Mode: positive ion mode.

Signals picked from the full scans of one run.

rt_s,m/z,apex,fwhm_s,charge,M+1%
474,139.021,1.1e1,4,-,-
474,102.089,5.1e0,4,-,-
475,143.962,2.4e1,5,-,-
475,139.987,1.5e1,6,-,-
476,679.285,8.3e1,3,-,-
476,755.166,1.1e1,4,-,-
476,115.963,1.0e1,4,-,-
476,257.231,8.2e1,3,-,-
476,680.276,6.2e1,5,-,-
476,283.246,4.9e1,4,-,-
476,139.031,1.5e1,3,-,-
476,113.017,1.2e1,3,-,-
477,299.248,3.7e1,4,-,-
477,114.977,1.3e1,6,-,-
478,636.239,5.1e1,5,-,-
478,302.261,3.5e1,6,-,-
479,679.278,6.9e1,3,-,-
479,569.334,5.4e1,5,-,-
479,529.262,2.3e1,4,-,-
480,623.285,1.0e1,4,-,-
480,112.518,1.0e1,5,-,-
482,158.008,3.4e1,3,-,-
483,141.963,6.0e1,12,-,-
484,113.970,3.6e1,8,-,-
484,186.964,9.3e1,8,-,-
484,159.962,2.1e1,5,-,-
484,130.012,1.7e1,3,-,-
485,102.027,3.1e1,3,-,-
485,112.955,8.1e0,5,-,-
485,128.958,4.7e1,11,-,-
487,100.510,1.6e1,3,-,-
488,176.978,8.4e0,4,-,-
488,100.013,6.1e0,4,-,-
488,862.311,6.1e0,3,-,-
489,114.985,1.0e1,10,-,-
490,158.011,3.5e1,6,-,-
491,140.995,1.1e1,3,-,-
492,182.992,3.3e1,6,-,-
492,102.095,1.2e1,2,-,-
492,173.973,3.0e0,5,-,-
493,115.962,6.5e0,4,-,-
493,249.049,5.1e0,7,-,-
493,149.962,2.8e1,7,-,-
494,112.956,1.1e1,5,-,-
494,147.967,8.1e0,2,-,-
495,117.971,7.1e0,5,-,-
496,110.021,5.1e1,22,-,-
496,186.966,1.1e2,7,-,-
496,186.005,6.1e0,3,-,-
496,160.957,3.0e0,5,-,-
497,184.985,3.4e1,5,-,-
497,100.511,2.4e1,5,-,-
497,119.052,6.5e0,7,-,-
497,211.181,5.1e0,5,-,-
498,143.956,1.6e1,6,-,-
498,102.014,1.1e1,7,-,-
498,187.951,1.0e1,4,-,-
498,144.981,7.1e0,4,-,-
499,228.207,5.2e1,5,-,-
499,113.965,4.2e1,11,-,-
499,142.964,9.1e0,3,-,-
500,149.972,1.6e1,5,-,-
500,115.976,1.1e1,6,-,-
500,125.972,1.0e1,6,-,-
501,113.969,4.4e1,10,-,-
501,181.117,1.2e1,4,-,-
501,195.139,1.0e1,3,-,-
503,100.511,2.2e1,3,-,-
503,230.958,6.1e0,3,-,-
503,114.016,5.1e0,5,-,-
504,172.973,1.5e1,4,-,-
504,637.231,6.1e0,3,-,-
504,139.027,1.0e1,3,-,-
504,548.324,7.1e0,6,-,-
505,182.991,2.6e1,4,-,-
505,143.054,7.1e0,5,-,-
505,110.522,5.1e0,6,-,-
505,102.516,4.1e0,5,-,-
505,111.514,1.2e1,5,-,-
506,111.977,1.2e1,7,-,-
506,154.995,2.3e1,4,-,-
506,130.010,1.9e1,8,-,-
506,112.520,1.4e1,7,-,-
508,249.063,6.1e0,4,-,-
508,282.905,6.1e0,6,-,-
508,100.514,2.3e1,4,-,-
509,141.965,6.0e1,6,-,-
509,114.014,4.1e0,2,-,-
510,711.362,2.2e1,6,-,-
510,126.982,6.0e0,3,-,-
511,159.966,2.8e1,7,-,-
511,101.507,5.2e0,5,-,-
512,147.967,9.1e0,4,-,-
514,131.966,6.1e0,7,-,-
514,113.016,1.3e1,4,-,-
514,282.890,5.5e0,4,-,-
515,265.106,6.7e1,6,-,-
515,100.506,2.3e1,4,-,-
515,102.036,1.7e1,3,-,-
515,113.024,1.1e1,6,-,-
516,111.523,2.6e1,4,-,-
516,711.404,2.0e1,5,-,-
517,265.111,7.4e1,13,-,-
517,158.007,4.6e1,4,-,-
517,169.988,2.4e1,3,-,-
518,172.989,1.8e1,2,-,-
518,140.953,9.1e0,7,-,-
519,113.965,3.8e1,6,-,-
519,160.965,6.1e0,4,-,-
520,153.987,1.4e1,5,-,-
520,140.962,7.0e0,6,-,-
521,182.984,3.8e1,5,-,-
521,211.073,5.1e0,5,-,-
521,101.038,5.1e0,3,-,-
522,144.988,9.1e0,5,-,-
522,102.021,1.7e1,4,-,-
523,111.520,3.0e1,2,-,-
523,202.012,7.1e0,4,-,-
523,149.953,1.7e1,5,-,-
524,100.515,2.2e1,5,-,-
524,102.088,8.1e0,4,-,-
525,142.968,7.9e0,5,-,-
525,111.523,2.6e1,9,-,-
526,460.814,4.1e0,5,-,-
526,143.061,5.1e0,5,-,-
527,113.968,4.5e1,11,-,-
527,102.026,2.1e1,5,-,-
527,101.507,5.8e0,3,-,-
528,110.022,6.2e1,25,-,-
528,110.526,8.9e0,3,-,-
528,119.060,6.1e0,4,-,-
529,128.961,4.4e1,4,-,-
530,143.035,6.6e0,6,-,-
530,111.971,6.6e0,5,-,-
530,100.513,2.8e1,5,-,-
531,112.964,1.4e1,7,-,-
532,172.982,2.2e1,3,-,-
532,176.984,1.2e1,4,-,-
533,130.971,1.1e2,60,-,-
533,102.086,9.1e0,5,-,-
533,128.956,3.8e1,5,-,-
533,303.885,1.8e1,7,-,-
533,125.958,6.6e0,5,-,-
534,288.299,1.1e1,3,-,-
534,102.513,5.8e0,6,-,-
535,153.977,1.4e1,6,-,-
535,115.970,1.2e1,4,-,-
535,112.950,4.1e0,3,-,-
535,102.035,1.4e1,5,-,-
535,110.525,1.3e1,4,-,-
535,131.983,5.1e0,4,-,-
536,111.980,1.5e1,7,-,-
536,100.016,1.0e1,7,-,-
537,130.969,8.6e1,4,-,-
537,182.975,1.7e1,3,-,-
537,113.966,3.8e1,7,-,-
537,143.034,4.4e0,5,-,-
538,112.019,9.0e1,74,1,15
538,110.021,5.3e1,10,-,-
538,165.990,1.2e1,6,-,-
539,100.516,2.3e1,4,-,-
539,142.990,1.0e1,7,-,-
540,112.966,8.1e0,3,-,-
540,489.111,1.7e1,3,-,-
541,128.959,4.6e1,10,-,-
541,102.093,1.0e1,4,-,-
542,468.228,3.5e1,4,-,-
542,481.119,7.6e0,5,-,-
542,542.170,6.1e0,5,-,-
542,186.962,1.0e2,4,-,-
542,221.058,3.6e1,4,-,-
543,105.073,1.0e2,16,-,-
543,484.114,1.5e1,6,-,-
543,110.522,9.6e0,3,-,-
544,246.996,1.2e1,5,-,-
544,485.093,5.0e0,3,-,-
545,486.111,1.2e2,2,-,-
545,425.152,5.1e1,3,-,-
545,321.054,2.4e1,5,-,-
545,121.070,1.1e2,13,-,-
546,139.990,1.5e1,5,-,-
546,812.368,1.5e1,6,-,-
547,419.233,8.6e1,9,-,-
547,110.519,9.1e0,5,-,-
547,151.953,7.1e0,6,-,-
548,389.192,7.5e1,7,-,-
548,460.246,1.9e1,6,-,-
548,143.958,1.4e1,5,-,-
548,110.024,4.3e1,7,-,-
548,481.097,1.5e1,4,-,-
549,267.131,7.3e1,8,-,-
549,145.940,1.6e1,5,-,-
549,124.957,5.1e0,5,-,-
549,486.106,1.2e2,7,-,-
550,141.963,5.7e1,4,-,-
551,113.021,1.3e1,4,-,-
551,119.053,1.3e1,10,-,-
551,128.968,3.4e1,10,-,-
552,487.114,4.0e1,5,-,-
552,484.119,1.4e1,3,-,-
552,467.238,1.1e2,7,-,-
552,182.972,3.1e1,5,-,-
552,377.132,8.8e0,4,-,-
553,171.990,2.7e1,3,-,-
553,100.010,5.1e0,4,-,-
553,122.070,1.0e1,5,-,-
554,433.247,3.6e1,5,-,-
555,153.989,1.8e1,3,-,-
555,139.995,1.4e1,4,-,-
556,139.027,1.1e1,4,-,-
556,114.977,6.7e0,5,-,-
556,186.966,1.0e2,5,-,-
556,224.003,1.1e1,3,-,-
557,101.067,1.2e1,7,-,-
558,182.987,3.9e1,7,-,-
559,110.021,6.4e1,34,-,-
559,140.997,1.3e1,6,-,-
560,129.037,7.1e0,4,-,-
560,254.947,5.1e0,5,-,-
562,128.958,4.7e1,9,-,-
563,102.028,1.5e1,4,-,-
563,143.974,2.0e1,3,-,-
564,130.013,1.4e1,4,-,-
564,114.974,8.7e0,3,-,-
565,186.966,1.1e2,9,-,-
565,100.511,3.0e1,14,-,-
566,172.002,2.4e1,5,-,-
566,145.954,1.6e1,3,-,-
566,165.983,1.1e1,8,-,-
566,243.925,3.0e0,5,-,-
566,111.522,3.1e1,10,-,-
567,202.010,4.1e0,5,-,-
567,156.964,1.7e1,4,-,-
567,111.983,1.3e1,6,-,-
568,101.075,1.4e1,5,-,-
568,137.957,4.1e0,5,-,-
569,100.023,8.1e0,6,-,-
569,112.019,9.7e1,27,-,-
570,182.983,3.4e1,6,-,-
570,171.996,2.4e1,8,-,-
571,129.043,1.1e1,5,-,-
571,119.047,5.1e0,3,-,-
573,141.963,5.4e1,11,-,-
573,114.971,9.6e0,5,-,-
574,112.521,2.0e1,4,-,-
574,139.025,1.2e1,4,-,-
574,304.287,5.1e0,6,-,-
575,202.951,8.1e0,4,-,-
575,142.960,7.0e0,5,-,-
575,119.055,5.1e0,5,-,-
575,236.949,1.5e1,6,-,-
576,143.961,2.5e1,3,-,-
576,140.960,8.1e0,4,-,-
576,100.508,2.4e1,6,-,-
576,141.000,1.4e1,4,-,-
578,130.012,1.1e1,6,-,-
578,196.006,5.1e0,5,-,-
579,169.981,2.2e1,4,-,-
580,303.897,1.9e1,4,-,-
580,251.172,5.1e0,5,-,-
581,142.967,1.3e1,4,-,-
581,100.012,8.8e0,8,-,-
581,188.976,7.0e0,4,-,-
581,102.103,5.1e0,6,-,-
582,112.018,1.0e2,14,-,-
582,182.985,3.5e1,6,-,-
582,113.516,7.1e0,3,-,-
583,186.966,9.3e1,6,-,-
583,114.974,7.1e0,5,-,-
584,172.971,1.6e1,5,-,-
584,102.091,8.8e0,3,-,-
585,282.915,1.2e1,5,-,-
585,184.989,4.8e1,5,-,-
586,113.972,4.5e1,5,-,-
586,101.069,1.8e1,3,-,-
586,112.519,2.2e1,8,-,-
587,111.981,1.9e1,5,-,-
587,172.963,1.6e1,5,-,-
587,130.971,8.4e1,23,-,-
588,143.961,2.9e1,3,-,-
588,112.959,9.1e0,6,-,-
588,142.974,5.8e0,3,-,-
589,202.978,6.6e0,4,-,-
589,202.938,3.0e0,5,-,-
589,143.988,1.2e1,4,-,-
589,169.969,6.1e0,3,-,-
590,186.966,1.2e2,4,-,-
590,110.023,5.7e1,12,-,-
590,111.523,3.6e1,10,-,-
590,140.993,1.5e1,5,-,-
590,110.523,8.5e0,5,-,-
591,100.029,5.0e0,6,-,-
591,130.006,1.0e1,4,-,-
591,208.937,6.1e0,6,-,-
592,183.979,5.1e0,4,-,-
594,101.515,1.0e1,2,-,-
594,102.090,6.1e0,6,-,-
594,101.010,3.0e0,6,-,-
595,318.298,2.3e1,4,-,-
595,234.967,5.1e0,4,-,-
596,145.935,1.1e1,3,-,-
597,113.970,3.7e1,6,-,-
597,113.013,1.5e1,6,-,-
597,184.993,5.2e1,4,-,-
597,446.261,4.6e1,4,-,-
597,100.509,3.6e1,18,-,-
597,112.958,1.1e1,4,-,-
597,117.961,1.0e1,3,-,-
597,170.975,6.1e0,5,-,-
598,182.985,4.2e1,4,-,-
598,143.964,1.7e1,5,-,-
598,187.959,9.1e0,4,-,-
598,101.081,8.1e0,3,-,-
599,142.992,1.7e1,5,-,-
600,172.004,2.1e1,4,-,-
600,110.524,8.1e0,3,-,-
600,241.887,3.2e1,5,-,-
600,100.014,9.1e0,5,-,-
601,102.095,8.1e0,6,-,-
601,112.020,1.1e2,5,-,-
601,184.989,4.6e1,6,-,-
601,115.965,1.4e1,10,-,-
601,160.965,5.1e0,5,-,-
602,418.207,3.2e0,4,-,-
603,113.960,2.3e1,4,-,-
604,112.017,1.1e2,5,-,-
604,141.966,6.2e1,4,-,-
605,117.964,4.1e0,5,-,-
605,144.994,1.5e1,9,-,-
605,110.519,8.1e0,5,-,-
605,114.977,7.1e0,6,-,-
606,130.009,1.7e1,5,-,-
606,147.970,1.1e1,4,-,-
606,112.519,2.1e1,7,-,-
607,100.007,7.1e0,5,-,-
607,112.947,3.0e0,4,-,-
607,113.967,3.5e1,8,-,-
607,154.992,2.5e1,7,-,-
607,112.972,6.1e0,4,-,-
608,110.022,5.9e1,12,-,-
608,172.984,1.4e1,4,-,-
608,111.524,3.3e1,3,-,-
609,130.971,6.9e1,4,-,-
609,159.971,1.9e1,5,-,-
609,102.037,7.3e0,8,-,-
609,204.971,7.1e0,4,-,-
609,148.956,4.6e0,4,-,-
610,109.532,4.5e0,4,-,-
611,141.962,6.5e1,4,-,-
611,101.068,1.4e1,4,-,-
611,130.974,7.0e1,6,-,-
612,101.043,9.1e0,3,-,-
612,111.524,2.8e1,4,-,-
612,102.003,4.1e0,5,-,-
613,100.012,1.1e1,5,-,-
613,149.956,1.0e1,5,-,-
614,437.203,3.3e1,3,-,-
614,446.262,2.4e1,5,-,-
614,112.525,2.0e1,3,-,-
614,187.961,1.0e1,4,-,-
614,143.964,2.8e1,11,-,-
614,160.960,4.1e0,5,-,-
615,113.021,2.1e1,10,-,-
615,135.102,6.3e0,6,-,-
616,140.991,1.9e1,4,-,-
616,102.028,1.1e1,4,-,-
616,139.021,1.1e1,4,-,-
617,391.342,5.1e0,5,-,-
618,236.949,1.9e1,5,-,-
619,100.511,3.6e1,24,-,-
619,144.988,1.5e1,3,-,-
619,239.909,4.1e0,4,-,-
620,115.979,6.1e0,6,-,-
621,112.520,2.4e1,5,-,-
621,256.910,9.1e0,3,-,-
623,184.990,6.3e1,6,-,-
623,159.975,1.4e1,5,-,-
623,129.032,5.3e0,4,-,-
623,143.045,8.1e0,5,-,-
624,158.006,2.5e1,4,-,-
624,109.027,5.1e0,9,-,-
624,259.874,4.1e0,5,-,-
625,102.093,5.1e0,4,-,-
626,102.034,1.2e1,6,-,-
626,272.883,3.7e0,4,-,-
627,113.967,3.2e1,7,-,-
627,659.374,9.1e0,3,-,-
627,346.305,2.2e1,5,-,-
628,141.964,6.3e1,14,-,-
628,101.072,1.7e1,4,-,-
628,275.886,5.1e0,6,-,-
629,100.513,3.1e1,9,-,-
629,139.983,1.6e1,4,-,-
629,383.256,6.1e0,4,-,-
629,261.243,6.0e0,4,-,-
629,162.994,3.0e0,5,-,-
629,112.966,1.2e1,5,-,-
629,142.993,1.0e1,4,-,-
629,100.008,7.1e0,6,-,-
630,182.979,3.7e1,5,-,-
